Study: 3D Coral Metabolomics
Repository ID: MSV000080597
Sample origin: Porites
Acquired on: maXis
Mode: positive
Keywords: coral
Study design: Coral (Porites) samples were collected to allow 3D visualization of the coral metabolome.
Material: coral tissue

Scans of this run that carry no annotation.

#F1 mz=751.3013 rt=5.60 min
165.072,0.14
202.056,0.12
275.040,0.18
326.771,0.13
332.963,0.12
335.154,0.15
337.096,0.16
357.868,0.14
374.749,0.12
405.916,0.15
425.339,0.16
432.691,0.12
437.193,1.00
438.192,0.37
510.264,0.15
511.113,0.12
600.650,0.15
678.992,0.13

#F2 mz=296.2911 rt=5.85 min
93.055,0.11
109.090,0.12
128.883,0.11
134.023,0.08
175.015,0.11
175.097,0.09
187.107,0.12
197.061,0.08
197.083,0.14
212.908,0.09
225.131,0.13
238.090,0.08
252.264,0.08
265.028,0.10
266.282,0.08
278.282,0.10
282.276,1.00
283.023,0.11

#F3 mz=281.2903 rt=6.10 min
84.056,0.10
97.063,0.43
98.069,0.11
111.080,0.07
121.016,0.13
133.983,0.07
138.118,0.07
153.130,0.08
155.083,0.08
164.914,0.09
169.101,0.07
190.124,0.08
195.178,0.07
204.082,0.09
209.191,0.09
228.919,0.07
236.057,0.09
281.291,1.00

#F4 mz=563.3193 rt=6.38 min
104.096,0.12
133.051,0.11
133.097,0.15
168.030,0.12
193.068,0.11
233.074,0.13
251.078,0.13
256.974,0.11
295.292,0.12
429.123,0.11
433.177,0.17
437.103,0.11
438.680,0.11
457.301,0.15
522.196,0.14
525.221,0.14
547.372,0.11
563.319,1.00

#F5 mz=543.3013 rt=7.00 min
107.075,0.09
149.052,0.09
162.989,0.08
199.092,0.10
233.080,0.10
251.109,0.09
257.121,0.09
282.825,0.11
308.077,0.09
328.773,0.08
371.167,0.10
484.514,0.09
485.218,0.08
485.346,1.00
486.345,0.58
487.081,0.08
487.348,0.11
540.266,0.12

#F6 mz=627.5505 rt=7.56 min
114.090,0.08
118.981,0.06
135.961,0.08
177.115,0.07
181.071,0.07
225.217,0.06
274.164,0.07
325.153,0.07
325.268,1.00
325.307,0.08
326.274,0.19
429.144,0.06
481.242,0.06
481.665,0.07
497.215,0.09
529.302,0.07
549.379,0.06
598.548,0.06

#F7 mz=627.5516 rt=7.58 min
123.068,0.12
225.050,0.10
229.961,0.11
239.069,0.08
261.098,0.08
308.756,0.09
312.259,0.11
325.269,1.00
326.096,0.10
326.271,0.27
327.181,0.10
329.171,0.11
341.204,0.09
371.160,0.17
385.178,0.11
414.723,0.09
424.672,0.10
508.371,0.13

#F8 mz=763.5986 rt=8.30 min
116.058,0.21
117.052,0.12
135.074,0.12
147.156,0.10
189.160,0.10
198.854,0.10
217.076,0.10
256.807,0.10
259.238,0.12
372.735,0.14
374.729,0.12
384.290,0.11
402.299,0.32
443.126,0.14
461.369,0.16
546.615,0.10
548.610,0.11
763.599,1.00

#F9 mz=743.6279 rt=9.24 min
116.066,0.18
125.070,0.16
132.975,0.17
147.009,0.15
265.248,0.18
314.788,0.27
342.774,0.21
367.782,0.24
369.782,0.29
370.737,0.32
380.312,0.33
422.779,0.24
425.739,0.29
472.897,0.15
473.784,0.17
475.776,0.17
478.749,0.22
743.626,1.00

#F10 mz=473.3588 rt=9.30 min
135.035,0.06
140.896,0.08
152.082,0.07
165.045,0.10
175.002,0.06
184.878,0.06
190.862,0.06
208.881,0.08
210.115,0.07
215.054,0.06
223.086,0.09
251.043,0.07
265.219,0.06
323.327,0.07
353.276,0.06
415.273,0.09
427.252,0.06
473.358,1.00

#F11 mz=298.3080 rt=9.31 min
95.070,0.14
107.042,0.15
132.055,0.11
133.960,0.13
151.074,0.14
151.096,0.15
154.957,0.12
164.088,0.17
184.884,0.10
192.113,0.11
201.114,0.13
217.140,0.20
236.195,0.14
237.113,0.20
256.111,0.11
259.123,0.16
265.244,0.12
298.305,1.00

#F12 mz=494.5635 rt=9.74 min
123.033,0.09
148.054,0.11
159.880,0.11
184.881,0.10
196.851,0.10
198.848,0.08
200.860,0.08
231.937,0.10
252.962,0.12
253.037,0.23
298.990,0.11
307.104,0.09
309.101,0.08
342.770,0.08
365.166,0.09
366.170,0.09
396.936,0.09
494.561,1.00

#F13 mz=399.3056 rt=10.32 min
107.951,0.11
147.014,0.12
184.880,0.14
193.041,0.14
193.099,0.17
242.844,0.13
256.813,0.19
284.336,0.13
309.839,0.12
313.830,0.13
338.108,0.12
339.141,0.14
343.132,0.12
343.216,0.13
363.296,0.16
397.286,0.13
397.356,0.14
399.304,1.00

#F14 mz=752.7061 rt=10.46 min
80.934,0.22
196.858,0.22
256.813,0.27
372.736,0.28
374.735,0.30
375.764,0.18
425.739,0.18
428.704,0.31
429.734,0.22
430.696,1.00
432.691,0.86
434.694,0.49
485.697,0.25
486.652,0.48
488.655,0.23
489.689,0.20
490.651,0.28
495.522,0.18

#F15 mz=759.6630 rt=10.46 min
196.862,0.14
254.822,0.21
255.053,0.16
256.816,0.22
258.812,0.20
312.777,0.18
372.746,0.23
374.730,0.19
430.694,0.43
432.695,0.19
434.694,0.23
436.685,0.21
486.655,0.28
490.650,1.00
544.615,0.19
546.613,0.30
548.612,0.27
550.606,0.15

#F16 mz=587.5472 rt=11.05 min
140.893,0.09
151.008,0.13
164.911,0.08
190.015,0.08
198.852,0.11
203.137,0.12
216.918,0.18
221.066,0.12
271.003,0.11
271.127,0.11
334.216,0.09
337.144,0.09
371.158,0.10
409.050,0.09
471.342,0.09
488.986,0.10
569.548,0.10
587.547,1.00

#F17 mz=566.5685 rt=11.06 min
150.122,0.14
172.197,0.11
206.072,0.11
206.886,0.22
256.816,0.16
273.062,0.12
277.035,0.13
282.272,0.89
283.275,0.17
299.302,0.13
301.266,0.11
310.308,1.00
311.312,0.29
312.309,0.12
333.134,0.13
335.098,0.11
365.196,0.11
443.305,0.12

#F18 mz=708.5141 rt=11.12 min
147.008,0.23
196.860,0.15
242.872,0.14
256.813,0.14
367.780,0.14
415.190,0.14
439.201,0.16
495.262,0.46
495.310,0.13
496.271,0.22
551.331,0.64
552.337,0.20
607.394,1.00
608.393,0.28
609.396,0.20
663.455,0.95
664.457,0.30
665.452,0.20

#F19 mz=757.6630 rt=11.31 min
80.935,0.37
256.816,0.78
258.814,0.55
267.119,0.23
370.747,0.31
372.737,0.22
374.745,0.31
428.694,0.37
430.696,0.41
434.690,0.61
485.703,0.45
486.662,0.33
487.700,0.30
488.653,1.00
544.616,0.39
546.618,0.49
547.647,0.24
550.613,0.22

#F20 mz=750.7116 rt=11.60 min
147.040,0.22
196.862,0.20
227.190,0.19
254.816,0.38
256.817,0.26
267.055,0.20
371.780,0.21
372.736,0.32
374.731,0.53
429.729,0.21
430.696,1.00
432.692,0.60
434.689,0.36
483.690,0.23
486.654,0.37
488.652,0.55
510.553,0.29
511.565,0.21

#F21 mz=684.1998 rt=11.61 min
196.858,0.16
223.053,0.15
223.075,0.15
225.035,0.24
239.089,0.33
254.821,0.27
267.012,0.16
299.054,0.18
325.285,0.15
355.066,0.34
359.026,1.00
360.020,0.39
361.023,0.26
429.082,0.41
431.087,0.39
448.093,0.16
489.064,0.27
495.267,0.17

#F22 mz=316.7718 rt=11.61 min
80.932,0.99
82.933,0.60
105.025,0.43
110.039,0.48
138.892,0.48
149.055,0.68
151.105,0.45
172.082,0.53
189.089,0.48
190.905,0.49
196.851,0.46
213.108,0.78
214.116,0.51
216.130,0.68
229.099,0.60
238.103,0.52
256.116,1.00
315.180,0.66

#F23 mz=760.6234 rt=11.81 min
196.859,0.18
198.855,0.25
254.816,0.20
256.816,0.44
298.976,0.16
357.161,0.15
370.742,0.30
428.698,0.17
430.696,0.55
432.691,0.47
434.688,0.30
488.654,0.36
490.650,0.63
492.651,0.44
494.651,0.20
546.621,0.49
548.611,1.00
550.605,0.45

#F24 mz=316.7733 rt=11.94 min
83.026,0.52
111.026,0.59
121.999,0.60
124.076,0.47
126.091,0.50
152.092,0.55
196.854,0.56
211.050,0.47
213.105,0.52
214.117,0.69
215.153,0.50
216.117,0.45
217.114,0.55
229.865,0.55
256.108,1.00
256.137,0.54
258.120,0.56
288.163,0.46

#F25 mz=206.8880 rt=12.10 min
80.932,0.16
83.044,0.18
107.049,0.13
124.075,0.19
131.066,0.14
132.062,0.11
135.109,0.13
136.079,0.11
147.084,0.11
148.077,0.31
150.057,1.00
151.059,0.16
151.096,0.11
162.082,0.10
165.104,0.13
166.090,0.20
166.131,0.13
189.065,0.10

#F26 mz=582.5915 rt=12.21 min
96.907,0.14
169.034,0.16
190.015,0.15
198.857,0.16
204.048,0.13
216.917,0.14
233.226,0.13
255.050,0.17
281.296,0.26
282.276,1.00
283.276,0.20
295.115,0.14
299.307,0.43
300.310,0.22
311.296,0.17
311.335,0.14
455.065,0.13
537.529,0.38

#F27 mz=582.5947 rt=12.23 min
138.897,0.10
140.891,0.10
176.057,0.16
190.013,0.12
196.857,0.20
198.890,0.11
235.088,0.11
254.045,0.12
256.821,0.13
275.017,0.10
279.184,0.10
281.294,0.26
282.274,1.00
299.302,0.39
312.781,0.10
492.553,0.11
538.542,0.11
579.497,0.14

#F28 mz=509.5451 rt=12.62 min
102.078,0.31
109.053,0.29
148.921,0.26
177.160,0.28
179.057,0.30
184.093,0.33
187.058,0.31
206.883,0.27
217.082,0.27
218.085,0.31
256.262,0.53
268.069,0.28
284.292,0.42
333.058,0.29
335.053,0.27
481.233,0.27
502.419,0.27
509.548,1.00

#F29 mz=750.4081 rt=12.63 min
198.853,0.12
220.909,0.15
254.822,0.16
256.812,0.17
258.818,0.12
372.733,0.12
374.733,0.22
376.733,0.14
428.706,0.20
430.695,0.20
432.692,0.21
434.691,0.15
486.660,0.19
709.382,1.00
710.385,0.55
711.379,0.31
712.385,0.19
730.553,0.13

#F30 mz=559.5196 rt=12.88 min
123.075,0.11
133.076,0.09
147.040,0.10
191.175,0.10
196.857,0.24
235.124,0.09
253.921,0.10
263.062,0.12
274.797,0.10
282.328,0.10
312.360,0.11
328.172,0.15
331.222,0.12
337.101,0.10
386.186,0.12
387.203,0.10
555.374,0.12
559.517,1.00

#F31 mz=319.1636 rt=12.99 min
80.931,0.13
82.927,0.11
107.048,0.28
171.999,0.13
177.038,0.14
202.025,0.13
211.088,0.23
213.108,0.23
237.108,0.44
238.105,0.26
261.112,0.13
262.111,0.12
278.127,0.13
279.139,0.11
285.116,0.15
302.135,0.23
305.143,0.11
319.162,1.00

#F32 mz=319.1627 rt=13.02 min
107.050,0.10
107.065,0.13
112.101,0.12
150.969,0.10
166.095,0.13
176.119,0.10
187.083,0.10
199.086,0.17
212.101,0.11
213.106,0.42
236.099,0.20
237.109,0.17
244.093,0.10
252.125,0.10
259.104,0.10
278.134,0.13
317.170,0.10
319.163,1.00

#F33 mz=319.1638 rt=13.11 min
132.888,0.08
173.081,0.08
174.054,0.09
177.073,0.09
213.107,0.50
214.102,0.09
214.132,0.09
236.100,0.12
237.108,0.32
238.084,0.13
238.106,0.10
239.109,0.08
278.135,0.11
280.151,0.08
280.177,0.08
306.137,0.08
317.304,0.08
319.162,1.00

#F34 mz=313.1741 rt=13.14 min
104.040,0.15
124.074,0.21
145.065,0.18
148.078,0.27
150.091,0.13
172.080,0.19
173.067,0.12
176.061,0.14
184.074,0.12
196.080,0.14
210.104,0.13
213.108,0.25
230.135,1.00
231.132,0.20
237.113,0.12
254.133,0.50
255.153,0.11
271.156,0.11

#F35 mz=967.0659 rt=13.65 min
82.936,0.10
137.062,0.13
174.784,0.09
253.038,0.09
355.233,0.12
500.123,0.09
594.659,0.09
605.660,0.09
669.059,0.10
731.483,0.12
788.933,0.09
790.989,0.13
822.617,0.10
920.017,0.13
922.011,1.00
922.113,0.13
923.008,0.19
924.006,0.09
